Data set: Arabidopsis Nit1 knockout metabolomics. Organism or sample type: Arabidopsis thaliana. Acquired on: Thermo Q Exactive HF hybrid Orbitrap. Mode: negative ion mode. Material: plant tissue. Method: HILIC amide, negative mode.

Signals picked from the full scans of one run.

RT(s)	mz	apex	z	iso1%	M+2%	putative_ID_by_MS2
254	142.998	3.9e7	-	-	-	C5H3O5-
254	71.013	5.5e6	-	-	-
255	61.987	3.4e7	-	-	-
255	103.002	1.1e7	-	-	-
257	122.975	5.6e6	-	-	-	C2H3O4S-
257	61.987	4.4e7	-	-	-
257	226.996	1.1e8	1	7	32
257	173.008	9.6e7	1	7	1
257	254.015	7.0e7	1	7	-
257	142.998	5.2e7	1	5	1	C5H3O5-
257	347.026	3.4e7	1	13	3	C12H11O12-
257	99.008	3.2e7	1	4	1
257	129.018	3.1e7	1	5	-	C5H5O4-
257	111.008	1.7e7	1	6	1
257	112.987	1.4e7	1	5	-
257	219.014	1.2e7	1	9	2	C7H7O8-
257	365.036	1.2e7	1	15	3	C12H13O13-
257	191.019	1.1e7	1	7	1	C6H7O7-
257	236.005	9.7e6	1	8	2
257	122.975	8.2e6	-	-	-	C2H3O4S-
257	71.013	7.3e6	-	-	-
257	85.028	7.0e6	1	4	-
257	295.031	6.9e6	-	-	-
257	145.013	5.4e6	1	6	-
257	237.025	5.2e6	1	10	-
259	61.987	3.9e7	-	-	-
260	85.028	5.1e6	-	-	-
260	270.946	3.3e7	1	7	98
263	207.029	1.5e7	1	10	1	C10H7O5-
263	103.002	2.0e7	1	3	1
263	112.987	8.9e6	-	-	-
264	61.987	3.8e7	-	-	-
265	61.987	3.2e7	-	-	-
268	134.046	6.0e6	1	5	-
271	61.987	3.1e7	1	0	-
277	61.987	2.9e7	-	-	-
279	112.987	9.4e6	-	-	-
280	254.015	8.1e7	1	7	2
280	236.005	1.1e7	-	-	-
281	347.026	5.1e7	1	15	3	C12H11O12-
281	365.036	1.8e7	1	15	3	C12H13O13-
281	71.013	8.7e6	-	-	-
281	237.025	6.0e6	1	10	-
281	226.996	1.6e8	1	7	32
281	173.008	1.4e8	1	7	1
281	142.998	7.2e7	1	6	1	C5H3O5-
281	99.008	3.9e7	1	5	1
281	129.018	3.9e7	1	6	-	C5H5O4-
281	61.987	3.8e7	-	-	-
281	111.008	2.1e7	1	6	1
281	112.987	1.8e7	1	4	-
281	191.019	1.5e7	1	6	2	C6H7O7-
281	219.014	1.5e7	1	7	-	C7H7O8-
281	85.028	8.9e6	1	5	-
281	103.002	7.3e6	-	-	-
281	175.024	7.0e6	-	-	-
282	145.013	6.9e6	-	-	-
283	476.109	3.2e7	1	19	12	(Methylsulfanyl)octyl glucosinolate, C16H31NO9S3 [M-H]-
283	61.987	3.1e7	-	-	-
283	128.034	8.7e6	-	-	-	C5H6NO3-
288	112.987	6.4e6	-	-	-
292	61.987	2.7e7	-	-	-
292	142.998	1.7e7	-	-	-	C5H3O5-
292	121.028	8.4e6	1	12	-
292	385.151	7.7e6	1	19	3	C18H25O9-
292	112.987	5.7e6	-	-	-
294	121.028	2.4e7	-	-	-
295	61.987	2.0e7	-	-	-
296	237.040	6.0e7	1	12	1
296	121.028	3.2e7	1	7	-
298	189.003	1.3e7	1	7	2	C6H5O7-
298	117.018	7.9e6	1	5	-	C4H5O4-
299	462.094	1.2e7	1	19	11	7-methylthioheptyl glucosinolate, C15H29NO9S3 [M-H]-
299	379.016	5.9e6	1	14	2
300	161.968	1.2e7	1	4	9
300	353.996	1.1e7	1	11	9
301	476.109	3.1e7	1	19	12	(Methylsulfanyl)octyl glucosinolate, C16H31NO9S3 [M-H]-
302	61.987	1.9e7	-	-	-
305	61.987	2.2e7	-	-	-
307	295.031	5.2e6	1	10	2
307	364.125	1.5e7	1	15	3	C14H22NO10-
308	416.106	5.5e6	1	15	8
308	61.987	1.8e7	-	-	-
308	87.007	9.0e6	1	4	-
308	279.036	7.4e6	1	10	-	C9H11O10-
310	462.094	1.2e7	1	18	11	7-methylthioheptyl glucosinolate, C15H29NO9S3 [M-H]-
313	61.987	1.9e7	-	-	-
314	341.085	2.3e7	1	12	8
315	297.119	5.2e6	1	12	2	C11H21O9-
317	477.064	1.5e8	1	21	8
317	96.959	6.6e6	-	-	-
317	61.987	1.7e7	-	-	-
318	402.090	1.5e7	1	15	7
319	61.987	2.0e7	-	-	-
319	448.078	6.3e6	1	16	12	C14H26NO9S3-
321	494.080	1.8e7	1	20	8	C18H24NO11S2-
322	61.987	1.7e7	-	-	-
328	480.064	5.7e7	1	20	8	Glucomalcomiin, C17H23NO11S2 [M-H]-
328	96.959	5.1e6	-	-	-
329	339.072	1.7e8	1	17	-	C15H15O9-
329	223.061	2.9e7	1	12	1	C11H11O5-
329	133.013	1.4e7	1	5	-	C4H5O5-
329	422.059	1.9e7	1	18	8	C15H20NO9S2-
331	434.062	8.3e7	1	15	-
332	436.057	9.5e6	1	16	4
333	388.074	1.7e7	1	13	8
333	97.003	7.2e6	1	3	-
333	157.036	1.2e8	1	5	1
333	254.015	2.5e7	-	-	-
333	61.987	1.5e7	-	-	-
333	114.030	1.0e7	1	3	-	C3H4N3O2-
333	250.072	6.6e6	1	13	-
334	61.987	2.3e7	-	-	-
334	211.024	6.2e6	1	9	-	C9H7O6-
338	309.119	1.9e7	1	13	2
338	226.996	1.1e7	1	7	2
340	61.987	1.8e7	-	-	-
342	61.987	1.4e7	-	-	-
345	841.101	5.7e6	1	33	33
345	420.046	4.9e8	1	15	12
345	500.003	1.4e7	1	17	17
345	96.959	1.0e7	-	-	-
345	105.011	5.2e6	-	-	-
347	61.987	1.5e7	-	-	-
348	61.987	1.3e7	-	-	-
349	61.987	1.4e7	-	-	-
350	61.987	1.6e7	-	-	-
350	226.996	1.1e7	1	6	32
350	128.034	5.0e6	-	-	-
352	61.987	1.3e7	-	-	-
353	61.987	1.3e7	-	-	-
353	151.060	7.9e6	1	6	1
354	339.108	5.4e6	1	18	3
357	531.100	1.2e7	1	25	6
358	339.072	3.4e8	1	17	3	Sinapoyl malate, C15H16O9 [M-H]-
358	223.061	1.8e8	1	12	1
358	679.153	3.5e7	1	35	9
358	149.023	5.2e6	1	9	-
359	437.040	6.4e6	1	18	-	C15H17O13S-
360	477.064	7.8e7	1	20	7
360	96.959	2.6e7	-	-	-
360	299.985	1.1e7	-	-	-
360	224.866	1.0e7	-	-	-
360	194.927	6.3e6	-	-	-
361	447.054	2.1e8	1	19	8
363	406.031	4.3e7	1	13	12	3-Methylthio-n-propyl glucosinolate, C11H21NO9S3 [M-H]-
363	61.987	1.2e7	-	-	-
363	61.987	1.1e7	-	-	-
365	61.987	1.5e7	-	-	-
370	254.015	2.2e7	1	7	2
370	61.987	1.5e7	-	-	-
370	226.996	9.1e6	-	-	-
374	550.161	5.4e6	1	25	-
375	194.048	2.8e9	1	6	4	C6H13NO4S [M-H]-
375	389.106	2.9e8	1	13	8
375	79.956	2.4e7	-	-	-
375	195.048	1.4e7	-	-	-
375	79.955	6.0e6	-	-	-
377	193.997	9.0e6	-	-	-
378	386.077	4.0e7	1	16	4
378	374.113	5.9e6	1	13	-
379	283.104	6.5e6	1	11	-
380	523.161	5.4e6	1	23	-
382	61.987	8.9e6	-	-	-
387	61.987	1.1e7	-	-	-
388	339.109	2.0e7	1	17	2
391	254.015	1.4e7	1	7	2
392	330.047	7.7e6	1	13	3
393	197.807	9.0e6	1	2	43
393	195.810	7.8e6	1	2	-
394	160.841	6.4e6	-	-	-
394	351.120	3.0e7	1	18	2	C16H19N2O7-
395	492.104	8.5e7	1	20	13	(Methylsulfinyl)octyl glucosinolate, C16H31NO10S3 [M-H]-
395	160.841	7.8e6	-	-	-
398	337.104	1.0e7	1	17	-	C15H17N2O7-
398	339.109	2.0e7	1	18	2
400	61.987	1.3e7	-	-	-
400	142.998	6.7e6	1	5	-	C5H3O5-
400	134.894	5.1e6	-	-	-
400	160.841	9.6e6	1	4	91
400	343.067	9.4e6	1	15	2
400	158.045	8.8e6	-	-	-	C6H8NO4-
400	99.008	7.8e6	1	4	-
400	173.008	6.9e6	1	7	-
400	226.996	8.9e7	1	6	33
400	339.072	1.4e7	1	19	2
400	301.093	1.3e7	1	14	3	C13H17O8-
400	223.061	7.8e6	1	13	-
400	381.060	5.7e6	1	16	34
401	285.062	1.5e8	1	13	2
401	227.140	3.1e7	1	11	-
401	321.038	7.6e6	1	13	31
401	571.131	5.3e6	1	29	-
402	61.987	1.3e7	-	-	-
402	197.807	1.2e7	1	3	52
402	195.810	9.6e6	1	2	-
402	128.034	9.3e6	1	6	-
402	218.030	7.5e6	1	8	-
404	141.066	6.1e6	1	7	-	C6H9N2O2-
404	169.040	4.2e7	1	11	-
